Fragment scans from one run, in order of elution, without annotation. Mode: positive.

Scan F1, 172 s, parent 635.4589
59.063 (1)
337.205 (2)
355.216 (14)
553.259 (2)
633.438 (1)
635.460 (100)

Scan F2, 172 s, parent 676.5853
83.089 (1)
100.113 (14)
101.114 (1)
102.128 (2)
184.072 (4)
279.228 (1)
435.161 (1)
559.471 (2)
577.465 (1)
577.485 (1)
616.181 (3)
616.418 (2)
616.443 (1)
676.586 (100)

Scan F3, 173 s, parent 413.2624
83.089 (1)
88.115 (3)
100.113 (14)
101.118 (5)
119.088 (1)
213.118 (1)
301.143 (7)
314.170 (5)
330.236 (2)
413.265 (100)

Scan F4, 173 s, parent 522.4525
100.113 (3)
184.073 (11)
273.189 (2)
279.236 (3)
357.279 (3)
391.351 (3)
393.300 (4)
451.400 (7)
469.405 (47)
487.417 (39)
504.357 (2)
504.417 (6)
505.424 (68)
522.447 (100)

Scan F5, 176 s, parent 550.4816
100.112 (10)
119.087 (14)
120.089 (11)
133.064 (6)
265.136 (5)
382.214 (4)
398.204 (5)
399.214 (14)
413.185 (9)
490.337 (6)
532.257 (6)
532.451 (8)
533.282 (100)
533.396 (4)

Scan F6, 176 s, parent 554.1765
207.033 (9)
223.062 (20)
267.001 (17)
281.053 (14)
297.080 (5)
341.022 (4)
355.070 (57)
371.101 (100)
420.184 (4)
420.203 (5)
519.505 (3)
537.153 (13)
537.424 (5)
554.180 (32)

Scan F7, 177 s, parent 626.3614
88.078 (2)
88.114 (14)
100.113 (1)
433.365 (10)
527.338 (1)
539.252 (5)
566.336 (2)
566.355 (2)
591.454 (1)
591.484 (1)
609.426 (2)
609.482 (1)
609.524 (1)
626.359 (100)

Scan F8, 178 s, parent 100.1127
53.041 (4)
55.058 (100)
83.088 (77)
100.114 (62)

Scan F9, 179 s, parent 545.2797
144.945 (2)
165.030 (3)
183.042 (13)
229.003 (32)
361.093 (1)
379.106 (11)
435.170 (100)
545.275 (51)

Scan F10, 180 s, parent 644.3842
100.111 (2)
119.085 (2)
177.112 (1)
183.041 (6)
229.002 (16)
379.103 (7)
411.189 (1)
435.169 (100)
459.281 (6)
531.284 (4)
545.138 (2)
545.278 (45)
584.362 (1)
644.382 (95)

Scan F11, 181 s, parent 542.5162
100.112 (38)
225.187 (9)
453.415 (14)
461.411 (8)
461.437 (19)
471.414 (33)
471.432 (14)
479.441 (20)
489.427 (47)
507.331 (9)
507.437 (46)
525.408 (15)
525.448 (49)
542.511 (100)

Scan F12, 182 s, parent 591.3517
59.063 (34)
120.084 (9)
161.132 (18)
229.001 (10)
277.221 (17)
435.162 (24)
435.187 (8)
436.190 (9)
532.273 (44)
533.347 (50)
546.296 (16)
556.439 (9)
573.432 (21)
574.324 (100)

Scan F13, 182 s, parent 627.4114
97.077 (1)
167.070 (2)
203.148 (4)
219.174 (100)
219.205 (2)
433.371 (5)
434.373 (18)
565.382 (1)
567.366 (4)
610.367 (2)
610.407 (14)
610.477 (1)
627.416 (75)

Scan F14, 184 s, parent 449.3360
59.065 (47)
104.996 (6)
147.019 (9)
243.019 (13)
307.249 (8)
350.212 (7)
350.328 (7)
366.171 (9)
367.284 (34)
389.258 (9)
389.268 (8)
414.346 (15)
432.353 (6)
449.339 (100)

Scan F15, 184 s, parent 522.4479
100.114 (9)
184.073 (8)
279.236 (5)
371.300 (6)
375.294 (6)
407.299 (4)
421.348 (4)
445.400 (6)
469.405 (44)
487.417 (36)
504.336 (6)
504.414 (10)
505.425 (100)
522.443 (99)

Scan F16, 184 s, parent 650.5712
100.113 (12)
147.016 (1)
184.074 (6)
352.192 (2)
368.271 (2)
370.189 (11)
533.457 (5)
551.443 (2)
563.408 (2)
590.402 (3)
615.474 (2)
615.514 (1)
633.498 (4)
650.570 (100)

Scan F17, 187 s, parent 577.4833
119.087 (2)
279.233 (2)
391.359 (2)
405.374 (6)
435.343 (2)
447.346 (2)
463.377 (2)
477.398 (3)
517.360 (2)
523.446 (5)
532.274 (4)
541.464 (9)
559.471 (53)
577.479 (100)

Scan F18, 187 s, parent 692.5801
100.112 (8)
184.074 (9)
363.174 (19)
419.235 (25)
475.298 (21)
591.517 (4)
593.359 (100)
593.484 (4)
630.489 (6)
631.486 (6)
632.478 (8)
632.502 (4)
675.484 (5)
692.579 (30)

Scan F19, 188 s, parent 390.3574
84.085 (5)
100.114 (5)
123.077 (3)
161.099 (3)
207.021 (2)
307.174 (3)
307.190 (4)
329.236 (13)
330.248 (100)
349.056 (16)
355.285 (25)
373.247 (7)
373.290 (1)
390.353 (57)

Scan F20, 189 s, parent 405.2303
81.075 (3)
95.087 (5)
222.122 (7)
305.208 (3)
321.282 (4)
322.148 (3)
322.223 (4)
323.204 (3)
323.226 (25)
335.298 (3)
345.213 (5)
345.228 (3)
363.213 (4)
405.231 (100)

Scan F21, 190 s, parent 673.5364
315.227 (1)
329.242 (100)
367.281 (18)
389.263 (5)
613.504 (4)
673.535 (66)

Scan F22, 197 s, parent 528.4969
88.113 (23)
100.114 (100)
408.207 (42)
443.341 (23)
443.360 (23)
446.231 (15)
451.374 (19)
466.330 (19)
468.274 (23)
493.401 (18)
493.428 (18)
511.363 (16)
511.462 (20)
528.500 (95)

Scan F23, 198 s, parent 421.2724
113.002 (16)
143.152 (5)
169.026 (70)
256.997 (8)
257.006 (7)
320.185 (9)
322.316 (5)
338.165 (10)
338.224 (4)
361.042 (4)
386.338 (7)
403.356 (6)
404.336 (8)
421.270 (100)

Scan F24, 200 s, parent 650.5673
100.114 (17)
177.066 (2)
184.079 (4)
212.065 (2)
370.195 (3)
413.275 (2)
533.466 (3)
563.397 (4)
590.354 (4)
590.421 (3)
615.472 (6)
633.337 (2)
633.394 (2)
650.569 (100)

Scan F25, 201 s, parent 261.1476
88.115 (9)
98.978 (100)
99.976 (24)
140.000 (40)
140.955 (9)
141.008 (22)
141.038 (31)
159.010 (12)
159.032 (31)
159.977 (12)
159.997 (28)
201.072 (49)
201.107 (10)
261.144 (29)

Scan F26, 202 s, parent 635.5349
59.064 (10)
100.113 (1)
100.119 (1)
184.077 (1)
219.169 (2)
337.193 (5)
355.215 (16)
573.374 (4)
575.451 (3)
577.498 (2)
599.414 (3)
635.535 (100)

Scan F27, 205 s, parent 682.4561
59.063 (9)
100.113 (4)
119.084 (7)
279.134 (4)
531.277 (14)
608.239 (5)
608.269 (5)
609.275 (4)
622.449 (5)
637.297 (9)
637.339 (33)
665.334 (17)
665.357 (8)
682.449 (100)

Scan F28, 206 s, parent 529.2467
95.084 (4)
113.096 (26)
139.125 (2)
185.153 (2)
215.145 (3)
271.198 (2)
305.029 (2)
335.179 (10)
361.091 (3)
368.275 (4)
409.257 (6)
413.271 (4)
417.157 (28)
529.249 (100)

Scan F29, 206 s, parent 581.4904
59.063 (14)
100.114 (1)
245.235 (1)
263.238 (3)
295.106 (1)
527.480 (3)
527.507 (1)
545.493 (12)
546.445 (1)
546.478 (1)
546.513 (2)
563.486 (12)
579.643 (3)
581.489 (100)

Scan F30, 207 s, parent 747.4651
177.088 (6)
276.098 (15)
294.111 (7)
382.141 (7)
438.204 (13)
506.192 (38)
544.248 (5)
562.256 (42)
600.306 (9)
618.317 (100)
674.379 (41)
685.429 (7)
730.444 (24)
747.471 (67)

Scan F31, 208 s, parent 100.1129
53.041 (4)
55.058 (100)
83.088 (72)
100.114 (61)

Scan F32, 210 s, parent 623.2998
59.063 (7)
100.114 (6)
101.117 (2)
251.200 (1)
280.237 (2)
481.222 (1)
528.209 (1)
545.286 (3)
563.206 (2)
563.228 (1)
563.272 (2)
582.349 (1)
605.438 (6)
623.296 (100)

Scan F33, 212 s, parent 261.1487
88.080 (7)
98.976 (100)
99.981 (38)
140.002 (34)
141.006 (30)
141.038 (15)
158.996 (17)
159.030 (19)
160.002 (12)
160.037 (39)
200.060 (7)
201.058 (23)
219.080 (13)
220.098 (9)

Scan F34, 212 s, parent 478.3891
88.077 (14)
88.113 (100)
391.282 (1)
478.386 (72)

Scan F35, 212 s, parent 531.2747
119.086 (33)
133.065 (9)
151.074 (2)
235.150 (3)
261.110 (2)
263.131 (3)
277.109 (3)
307.115 (3)
397.203 (7)
411.176 (6)
417.365 (11)
497.320 (2)
514.351 (10)
531.273 (100)

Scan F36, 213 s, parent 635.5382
59.063 (15)
97.075 (1)
100.125 (1)
228.188 (1)
337.194 (2)
355.216 (14)
493.279 (1)
575.379 (5)
599.382 (1)
599.485 (1)
617.394 (2)
618.354 (1)
618.389 (1)
635.535 (100)

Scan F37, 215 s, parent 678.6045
100.113 (16)
101.118 (1)
184.070 (2)
561.487 (2)
579.498 (2)
580.535 (2)
600.427 (1)
618.374 (3)
618.413 (1)
618.446 (5)
661.348 (1)
661.501 (1)
676.417 (2)
678.600 (100)

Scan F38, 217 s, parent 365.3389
67.057 (9)
84.085 (5)
109.102 (43)
224.104 (5)
264.137 (18)
266.152 (5)
281.203 (9)
282.107 (4)
282.155 (10)
305.171 (9)
305.201 (6)
323.195 (7)
329.321 (5)
365.337 (100)

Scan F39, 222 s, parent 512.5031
89.062 (10)
100.113 (100)
133.084 (19)
177.092 (34)
177.111 (20)
221.133 (16)
327.198 (89)
434.337 (33)
449.364 (10)
477.366 (20)
477.422 (38)
495.383 (49)
495.423 (19)
512.504 (94)

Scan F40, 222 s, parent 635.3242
163.112 (2)
219.175 (5)
223.049 (1)
241.199 (2)
271.211 (2)
279.114 (2)
335.179 (1)
361.099 (2)
411.074 (1)
417.157 (1)
467.136 (8)
523.199 (15)
579.263 (23)
635.327 (100)

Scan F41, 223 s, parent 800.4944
59.065 (6)
100.114 (4)
113.133 (1)
149.024 (4)
261.144 (1)
279.160 (3)
391.281 (6)
391.301 (2)
392.285 (8)
392.308 (3)
393.295 (9)
410.227 (1)
740.404 (1)
800.493 (100)

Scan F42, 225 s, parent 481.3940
59.063 (4)
88.114 (34)
89.117 (17)
100.113 (5)
169.026 (9)
256.999 (6)
327.289 (100)
394.251 (5)
413.268 (19)
421.274 (21)
445.409 (5)
463.318 (9)
463.340 (4)
481.396 (73)

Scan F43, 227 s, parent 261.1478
98.976 (100)
99.981 (18)
140.002 (12)
141.003 (12)
141.042 (16)
158.995 (9)
159.033 (24)
160.035 (8)
160.041 (22)
178.061 (9)
198.145 (9)
200.055 (9)
201.057 (16)
201.099 (19)

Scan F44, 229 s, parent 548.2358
117.037 (6)
159.083 (9)
175.062 (11)
175.080 (5)
191.057 (5)
217.126 (100)
266.996 (8)
291.144 (31)
355.070 (17)
495.409 (9)
531.209 (22)
531.278 (5)
531.443 (20)
548.239 (52)

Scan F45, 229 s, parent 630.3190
100.113 (22)
223.066 (13)
266.999 (11)
343.021 (10)
355.069 (22)
356.071 (13)
357.066 (38)
371.102 (28)
372.104 (16)
373.099 (60)
431.088 (14)
447.121 (15)
531.276 (12)
630.316 (100)

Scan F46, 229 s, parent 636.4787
59.064 (3)
83.088 (2)
100.113 (17)
129.057 (1)
184.071 (1)
239.234 (1)
385.284 (3)
385.307 (3)
403.293 (2)
403.312 (4)
537.377 (3)
537.421 (2)
578.481 (1)
636.483 (100)

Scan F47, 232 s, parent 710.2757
55.058 (1)
83.087 (1)
100.113 (19)
135.062 (1)
487.204 (1)
537.017 (2)
611.325 (2)
615.068 (1)
625.419 (2)
647.480 (1)
650.123 (1)
650.183 (1)
693.372 (2)
710.272 (100)

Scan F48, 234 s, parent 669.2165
59.063 (15)
100.111 (2)
119.085 (1)
279.093 (4)
570.340 (1)
570.403 (1)
609.350 (3)
609.390 (3)
609.462 (1)
625.279 (1)
634.519 (1)
669.220 (100)

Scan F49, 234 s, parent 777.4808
100.114 (8)
163.113 (5)
179.106 (7)
219.173 (33)
524.269 (14)
592.252 (7)
616.189 (5)
648.330 (25)
673.383 (6)
704.389 (17)
717.400 (8)
759.496 (10)
760.473 (6)
777.492 (100)

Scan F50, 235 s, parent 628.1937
207.032 (6)
223.064 (22)
241.075 (3)
266.998 (18)
281.052 (16)
297.081 (7)
341.017 (17)
355.069 (91)
371.101 (100)
389.111 (3)
429.090 (14)
445.120 (24)
593.155 (9)
628.193 (74)

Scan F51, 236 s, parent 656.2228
100.113 (6)
355.083 (4)
371.090 (7)
500.110 (4)
583.263 (4)
596.131 (4)
596.406 (8)
597.426 (6)
598.207 (3)
611.314 (4)
620.415 (5)
639.306 (19)
639.444 (4)
656.227 (100)

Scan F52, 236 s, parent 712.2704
59.063 (1)
100.114 (16)
489.184 (13)
592.444 (4)
613.341 (3)
627.460 (4)
635.289 (3)
652.357 (1)
652.420 (2)
695.318 (2)
695.344 (19)
695.403 (2)
695.476 (4)
712.275 (100)

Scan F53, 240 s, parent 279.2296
88.114 (15)
95.087 (5)
98.976 (100)
121.025 (4)
149.023 (92)
158.997 (50)
159.033 (70)
173.050 (6)
201.045 (58)
205.089 (9)
219.020 (5)
219.055 (17)
219.090 (20)
279.231 (18)

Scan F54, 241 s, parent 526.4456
88.115 (32)
100.112 (31)
102.125 (7)
105.109 (7)
133.085 (6)
177.115 (20)
209.190 (15)
327.218 (34)
473.440 (100)
491.383 (30)
491.450 (30)
509.390 (6)
509.415 (15)
509.440 (19)

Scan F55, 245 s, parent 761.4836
179.107 (5)
203.142 (1)
219.174 (87)
632.331 (2)
688.395 (4)
744.455 (11)
761.483 (100)

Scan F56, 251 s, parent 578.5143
279.231 (3)
280.235 (4)
293.247 (2)
307.267 (2)
405.373 (3)
419.389 (2)
431.377 (2)
449.356 (2)
460.304 (3)
479.383 (2)
525.464 (8)
543.477 (26)
561.483 (100)
578.512 (47)

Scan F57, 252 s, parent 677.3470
59.064 (10)
100.114 (1)
319.193 (1)
579.529 (3)
579.562 (1)
615.233 (1)
616.191 (1)
617.180 (26)
617.384 (3)
617.402 (4)
617.438 (10)
619.403 (2)
639.474 (1)
677.347 (100)

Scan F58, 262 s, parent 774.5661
184.073 (17)
756.552 (55)
774.560 (100)

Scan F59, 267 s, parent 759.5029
177.128 (7)
184.074 (20)
185.073 (3)
203.140 (1)
219.174 (58)
324.314 (1)
655.387 (4)
686.405 (2)
686.427 (2)
695.505 (2)
741.525 (1)
742.480 (14)
757.080 (2)
759.507 (100)

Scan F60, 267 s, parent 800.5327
59.064 (2)
149.022 (4)
150.026 (2)
167.038 (2)
184.073 (18)
185.078 (2)
280.166 (2)
391.281 (7)
392.289 (13)
393.291 (6)
475.277 (1)
615.398 (2)
720.533 (1)
782.568 (100)

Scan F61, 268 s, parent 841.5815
100.114 (6)
184.075 (2)
413.268 (7)
449.330 (1)
450.432 (2)
451.375 (12)
695.507 (2)
696.509 (3)
781.359 (1)
781.395 (2)
781.425 (2)
781.467 (4)
783.530 (2)
841.576 (100)

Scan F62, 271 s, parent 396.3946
59.063 (100)
84.086 (4)
88.112 (4)
95.089 (3)
100.112 (9)
196.144 (6)
238.146 (6)
268.277 (3)
297.130 (4)
338.339 (9)
351.349 (8)
379.295 (12)
379.356 (11)
396.392 (67)

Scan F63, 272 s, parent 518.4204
83.088 (2)
100.112 (35)
102.093 (5)
305.127 (4)
335.172 (1)
361.102 (2)
361.191 (9)
417.158 (22)
417.257 (5)
419.260 (2)
419.304 (2)
419.319 (3)
473.318 (13)
518.420 (100)

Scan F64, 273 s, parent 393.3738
57.074 (4)
67.056 (4)
71.087 (7)
72.091 (5)
109.103 (23)
149.024 (100)
150.026 (90)
151.029 (57)
167.034 (8)
168.038 (15)
169.039 (10)
280.163 (8)
281.161 (12)
393.371 (56)

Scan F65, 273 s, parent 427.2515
88.112 (3)
100.113 (4)
101.115 (2)
164.987 (11)
179.001 (23)
180.979 (3)
194.990 (3)
247.063 (12)
261.080 (8)
329.146 (3)
340.184 (1)
410.402 (1)
427.253 (100)

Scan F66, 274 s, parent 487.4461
59.063 (50)
81.070 (4)
88.111 (21)
89.112 (4)
97.075 (15)
100.111 (3)
121.099 (4)
283.211 (4)
349.248 (8)
353.198 (6)
420.389 (7)
427.249 (37)
469.365 (15)
487.443 (100)

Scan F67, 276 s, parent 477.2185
159.080 (3)
193.042 (3)
205.042 (3)
213.164 (4)
215.143 (12)
223.052 (18)
243.175 (4)
271.206 (19)
279.115 (29)
305.034 (17)
335.177 (58)
361.097 (42)
417.159 (100)
477.218 (7)

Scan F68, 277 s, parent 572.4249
100.114 (9)
213.170 (1)
279.114 (1)
305.021 (2)
305.134 (2)
335.172 (4)
361.094 (2)
361.190 (7)
417.158 (17)
417.261 (4)
473.316 (15)
537.483 (3)
555.433 (1)
572.420 (100)

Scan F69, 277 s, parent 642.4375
119.084 (6)
239.239 (4)
385.294 (6)
487.343 (6)
505.357 (9)
511.187 (5)
512.194 (8)
513.199 (11)
568.257 (5)
569.260 (10)
624.319 (4)
625.322 (100)
625.407 (30)
642.438 (26)

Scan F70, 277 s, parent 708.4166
88.076 (6)
88.113 (100)
509.185 (5)
565.248 (4)
621.310 (42)
706.147 (10)

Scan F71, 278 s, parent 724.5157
100.113 (5)
102.128 (79)
103.087 (4)
103.131 (25)
184.073 (49)
511.187 (5)
567.248 (5)
621.304 (9)
622.310 (10)
622.328 (9)
623.315 (49)
625.321 (5)
667.208 (7)
683.227 (100)

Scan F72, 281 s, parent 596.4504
151.077 (35)
263.239 (4)
281.246 (13)
397.377 (7)
398.383 (8)
399.383 (17)
417.373 (93)
441.375 (5)
483.381 (7)
525.467 (6)
543.474 (16)
561.482 (24)
579.496 (17)
596.451 (100)

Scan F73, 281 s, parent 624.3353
223.051 (10)
224.057 (12)
272.210 (9)
280.120 (9)
281.123 (9)
336.181 (12)
337.184 (12)
455.129 (23)
456.131 (19)
510.188 (14)
511.191 (65)
512.194 (100)
567.256 (29)
568.257 (96)

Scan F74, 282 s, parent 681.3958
215.144 (3)
223.052 (6)
241.196 (2)
243.175 (2)
271.207 (8)
279.115 (9)
335.178 (15)
397.060 (3)
453.124 (14)
509.185 (44)
565.248 (48)
619.329 (2)
621.309 (100)
622.320 (3)

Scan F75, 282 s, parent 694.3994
74.099 (11)
184.072 (2)
509.182 (1)
565.256 (1)
579.533 (11)
621.309 (7)
692.170 (1)
694.398 (100)

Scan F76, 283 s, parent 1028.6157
335.177 (1)
391.285 (2)
509.187 (4)
565.247 (7)
621.310 (100)
638.338 (42)
1028.612 (15)

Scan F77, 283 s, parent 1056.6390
419.320 (2)
453.123 (1)
509.174 (1)
509.192 (2)
565.239 (6)
565.268 (2)
621.309 (100)
638.336 (57)
666.341 (1)
666.371 (6)
1039.645 (3)
1056.647 (25)

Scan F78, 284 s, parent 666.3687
223.052 (1)
271.206 (1)
279.115 (2)
335.178 (2)
433.153 (3)
453.124 (3)
509.186 (12)
565.248 (10)
621.311 (100)
666.368 (81)

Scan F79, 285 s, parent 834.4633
184.078 (17)
195.106 (15)
197.130 (19)
214.155 (100)
219.175 (47)
220.176 (19)
553.349 (16)
599.354 (26)
621.308 (88)
638.330 (18)
643.291 (17)
771.510 (58)
776.587 (17)
817.521 (68)

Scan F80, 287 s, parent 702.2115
184.074 (28)
223.064 (10)
267.000 (8)
281.052 (13)
297.084 (7)
341.020 (19)
355.070 (42)
371.103 (41)
429.090 (31)
445.121 (31)
643.292 (7)
644.297 (22)
667.177 (12)
702.212 (100)

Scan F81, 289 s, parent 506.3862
88.077 (20)
88.114 (100)
100.112 (2)
116.109 (2)
116.144 (2)
446.368 (1)

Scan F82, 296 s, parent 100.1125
53.041 (4)
55.058 (100)
83.088 (68)
100.114 (54)

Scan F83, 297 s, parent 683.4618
59.062 (5)
511.196 (3)
609.281 (3)
610.274 (3)
621.322 (6)
621.412 (2)
622.323 (3)
622.334 (5)
623.310 (16)
623.345 (5)
623.420 (5)
623.442 (4)
666.335 (5)
683.465 (100)

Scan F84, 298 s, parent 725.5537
100.115 (1)
184.072 (15)
335.123 (1)
413.270 (1)
626.400 (1)
643.290 (1)
666.423 (1)
684.226 (1)
707.533 (1)
723.238 (1)
725.544 (100)

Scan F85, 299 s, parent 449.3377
59.063 (60)
100.112 (1)
262.119 (1)
265.165 (1)
350.344 (27)
366.217 (1)
431.391 (1)
449.338 (100)

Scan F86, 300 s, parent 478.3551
88.077 (14)
88.114 (100)
391.287 (1)
433.321 (1)

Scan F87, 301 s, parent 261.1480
54.990 (11)
98.976 (100)
99.980 (30)
140.000 (15)
141.004 (16)
158.995 (6)
159.034 (15)
159.053 (12)
160.034 (30)
200.059 (8)
201.067 (22)
201.101 (8)
219.077 (11)
243.117 (6)

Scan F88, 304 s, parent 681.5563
280.262 (1)
453.128 (1)
468.459 (1)
468.477 (1)
474.461 (1)
492.475 (2)
498.488 (16)
509.184 (2)
565.229 (1)
565.254 (1)
583.263 (1)
621.315 (10)
622.478 (34)
681.551 (100)

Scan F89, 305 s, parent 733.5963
184.074 (28)
657.531 (1)
675.546 (100)
733.597 (19)

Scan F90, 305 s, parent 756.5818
95.087 (7)
177.162 (6)
184.072 (16)
285.253 (6)
327.303 (11)
353.328 (11)
421.389 (7)
515.450 (6)
545.508 (100)
638.456 (19)
639.470 (6)
697.516 (8)
698.533 (61)
739.445 (6)

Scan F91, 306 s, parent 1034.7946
514.456 (3)
514.476 (2)
638.452 (16)
643.272 (1)
697.527 (100)
698.535 (9)
895.218 (1)
895.252 (1)
1034.793 (58)

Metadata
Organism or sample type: Homo sapiens
Material: plasma
Method: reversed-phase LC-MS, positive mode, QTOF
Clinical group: healthy control
Treatment: peak exercise
Project: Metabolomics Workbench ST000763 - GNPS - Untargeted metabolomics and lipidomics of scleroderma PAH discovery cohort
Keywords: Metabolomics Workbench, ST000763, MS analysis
